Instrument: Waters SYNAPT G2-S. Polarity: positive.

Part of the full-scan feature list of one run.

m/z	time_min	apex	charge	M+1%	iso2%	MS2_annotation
121.028	1.91	2.6e4	-	-	-
139.039	1.91	1.7e4	-	-	-
129.055	1.91	1.3e4	-	-	-
302.195	1.91	9.5e3	-	-	-
255.133	1.91	9.3e3	-	-	-
229.117	1.91	5.6e3	-	-	-
240.122	1.91	5.5e3	-	-	-
206.044	1.91	4.7e3	-	-	-
274.164	1.91	3.9e3	-	-	-
171.063	1.91	3.7e3	-	-	-
269.111	1.91	3.1e3	-	-	-
116.071	1.91	3.1e3	-	-	-
213.122	1.91	3.0e3	-	-	-
381.077	1.91	2.8e3	-	-	-
155.070	1.91	2.2e3	-	-	-
254.101	1.91	2.1e3	-	-	-
192.101	1.91	2.1e3	-	-	-
212.091	1.91	1.7e3	-	-	-
205.085	1.91	1.7e3	-	-	-
135.044	1.91	1.3e3	-	-	-
178.050	1.91	1.1e3	-	-	-
188.070	1.97	4.1e5	-	-	-
146.060	1.97	1.3e5	-	-	-
205.097	1.97	8.6e4	-	-	-	C11H13N2O2+
144.081	1.97	3.9e4	-	-	-
136.039	1.97	3.5e4	-	-	-
118.065	1.97	3.0e4	-	-	-
399.124	1.97	1.9e4	-	-	-
143.072	1.97	9.6e3	-	-	-
196.060	1.97	8.1e3	-	-	-
132.081	1.97	6.9e3	1	18	-
283.127	1.97	6.9e3	-	-	-
314.159	1.97	6.5e3	-	-	-
150.055	1.97	6.5e3	-	-	-
165.091	1.97	4.6e3	-	-	-
115.054	1.97	4.6e3	-	-	-
286.139	1.97	4.4e3	-	-	-
172.097	1.97	3.5e3	-	-	-
197.092	1.97	3.4e3	-	-	-
267.133	1.97	3.2e3	-	-	-
341.121	1.97	3.1e3	-	-	-
307.124	1.97	2.8e3	-	-	-
211.107	1.97	2.4e3	-	-	-
244.117	1.97	2.2e3	-	-	-
238.107	1.97	2.2e3	-	-	-
164.070	1.97	2.1e3	-	-	-
344.205	1.97	2.0e3	-	-	-
111.044	1.97	1.8e3	-	-	-
117.070	1.97	1.7e3	-	-	-
198.112	1.97	1.7e3	-	-	-
224.128	1.97	1.7e3	-	-	-
151.112	1.97	1.6e3	-	-	-
243.169	1.97	1.5e3	-	-	-
189.126	1.97	1.4e3	-	-	-
326.129	1.97	1.3e3	-	-	-
176.070	1.97	1.3e3	-	-	-
110.035	1.97	1.1e3	-	-	-
141.055	1.97	1.1e3	-	-	-
145.065	1.97	1.0e3	-	-	-
211.057	2.03	6.6e4	-	-	-
162.055	2.03	3.6e4	1	11	-
151.039	2.03	3.3e4	-	-	-
316.174	2.03	2.3e4	-	-	-
172.038	2.03	2.2e4	-	-	-
281.112	2.03	2.1e4	-	-	-
385.145	2.03	1.6e4	1	14	-
169.049	2.03	1.3e4	-	-	-
125.060	2.03	9.7e3	-	-	-
210.112	2.03	4.7e3	-	-	-
138.055	2.03	4.0e3	-	-	-
223.094	2.03	3.4e3	-	-	-
163.039	2.03	2.9e3	-	-	-
252.085	2.03	2.8e3	-	-	-
387.160	2.03	2.8e3	-	-	-
207.065	2.03	2.7e3	-	-	-
196.095	2.03	2.6e3	-	-	-
204.066	2.03	2.3e3	-	-	-
255.083	2.03	2.0e3	-	-	-
225.074	2.03	2.0e3	-	-	-
181.047	2.03	1.9e3	-	-	-
227.125	2.03	1.8e3	-	-	-
183.101	2.03	1.5e3	-	-	-
164.037	2.03	1.3e3	-	-	-
110.060	2.03	1.1e3	-	-	-
218.081	2.03	1.1e3	-	-	-
153.054	2.11	2.7e4	-	-	-
288.179	2.11	2.2e4	-	-	-
195.064	2.11	7.6e3	-	-	-
339.091	2.11	5.7e3	-	-	-
185.081	2.11	4.0e3	-	-	-
209.115	2.11	3.3e3	-	-	-
208.096	2.11	3.1e3	-	-	-
151.075	2.11	3.0e3	-	-	-
327.141	2.11	3.0e3	-	-	-
283.114	2.11	3.0e3	-	-	-
119.086	2.11	2.8e3	-	-	-
133.102	2.11	2.6e3	-	-	-
215.089	2.11	2.6e3	-	-	-
193.049	2.11	2.5e3	-	-	-
241.104	2.11	2.2e3	-	-	-
191.106	2.11	1.9e3	-	-	-
425.140	2.11	1.7e3	-	-	-
403.156	2.11	1.5e3	-	-	-
119.049	2.11	1.5e3	-	-	-
122.026	2.11	1.3e3	-	-	-
193.085	2.11	1.2e3	-	-	-
311.146	2.11	1.1e3	-	-	-
177.055	2.17	1.8e4	1	11	-
192.065	2.17	1.6e4	-	-	-
197.128	2.17	1.3e4	-	-	-
135.117	2.17	3.6e3	-	-	-
181.085	2.17	2.4e3	-	-	-
341.083	2.17	2.4e3	-	-	-
147.044	2.17	1.9e3	-	-	-
207.100	2.17	1.6e3	-	-	-
174.054	2.17	1.3e3	-	-	-
189.091	2.17	1.2e3	-	-	-
157.085	2.17	1.2e3	-	-	-
161.096	2.17	1.1e3	-	-	-
395.093	2.25	5.7e4	-	-	-
330.190	2.25	3.8e4	-	-	-
137.060	2.25	2.8e4	-	-	-
179.070	2.25	2.7e4	-	-	-
197.080	2.25	1.5e4	-	-	-
219.062	2.25	1.5e4	-	-	-
134.060	2.25	1.3e4	-	-	-
340.174	2.25	7.5e3	-	-	-
383.130	2.25	7.0e3	1	17	-
229.104	2.25	5.5e3	-	-	-
209.080	2.25	4.7e3	-	-	-
167.070	2.25	4.4e3	-	-	-
127.039	2.25	4.3e3	-	-	-
149.060	2.25	3.8e3	-	-	-
214.107	2.25	3.8e3	-	-	-
199.022	2.25	3.5e3	-	-	-
227.090	2.25	3.2e3	-	-	-
145.028	2.25	2.9e3	-	-	-
163.075	2.25	2.8e3	-	-	-
249.074	2.25	1.9e3	-	-	-
223.133	2.25	1.8e3	-	-	-
161.061	2.25	1.5e3	-	-	-
135.080	2.25	1.3e3	-	-	-
308.150	2.25	1.2e3	-	-	-
191.070	2.25	1.1e3	-	-	-
130.050	2.31	1.6e6	-	-	-
265.118	2.31	1.6e6	-	-	-	C13H16N2O4 [M+H]+
287.099	2.31	6.0e5	-	-	-
248.091	2.31	3.6e5	-	-	-	C13H14NO4+
129.066	2.31	2.0e5	-	-	-
247.107	2.31	1.9e5	-	-	-
136.076	2.31	1.7e5	-	-	-
147.077	2.31	1.3e5	-	-	-
220.096	2.31	3.1e4	-	-	-
267.122	2.31	2.0e4	-	-	-
102.055	2.31	1.9e4	-	-	-
118.065	2.31	1.1e4	-	-	-
300.179	2.31	1.1e4	-	-	-
202.085	2.31	4.6e3	-	-	-
344.206	2.31	4.0e3	-	-	-
180.065	2.31	3.3e3	-	-	-
123.044	2.31	3.3e3	-	-	-
249.112	2.31	2.0e3	-	-	-
243.133	2.39	2.3e4	-	-	-
105.034	2.39	1.6e4	-	-	-
397.108	2.39	6.6e3	1	22	-
202.047	2.39	6.5e3	-	-	-
156.102	2.39	5.6e3	-	-	-
165.054	2.39	4.7e3	-	-	-
225.123	2.39	3.6e3	-	-	-
277.117	2.39	3.2e3	-	-	-
221.078	2.39	3.1e3	-	-	-
391.097	2.39	2.4e3	-	-	-
139.075	2.39	2.2e3	-	-	-
199.095	2.39	2.1e3	-	-	-
359.131	2.39	1.6e3	-	-	-
153.091	2.39	1.3e3	-	-	-
113.986	2.39	1.3e3	-	-	-
133.065	2.39	1.2e3	-	-	-
269.137	2.39	1.2e3	-	-	-
274.068	2.44	6.7e3	-	-	-
152.071	2.44	5.0e3	-	-	-
158.060	2.44	4.1e3	-	-	-
326.195	2.44	3.2e3	-	-	-
285.130	2.44	2.8e3	-	-	-
197.117	2.44	2.3e3	-	-	-
179.106	2.44	1.1e3	-	-	-
373.146	2.44	1.0e3	-	-	-
292.157	2.50	3.8e4	-	-	-
302.195	2.50	1.8e4	1	20	-
121.028	2.50	1.1e4	-	-	-
316.211	2.50	5.1e3	-	-	-
350.086	2.50	4.1e3	-	-	-
107.049	2.50	2.6e3	-	-	-
233.081	2.50	2.1e3	-	-	-
425.177	2.50	2.1e3	-	-	-
453.208	2.50	1.7e3	-	-	-
225.109	2.58	9.8e4	-	-	-
153.054	2.58	1.6e4	-	-	-
411.161	2.58	1.6e4	-	-	-
146.060	2.58	1.2e4	-	-	-
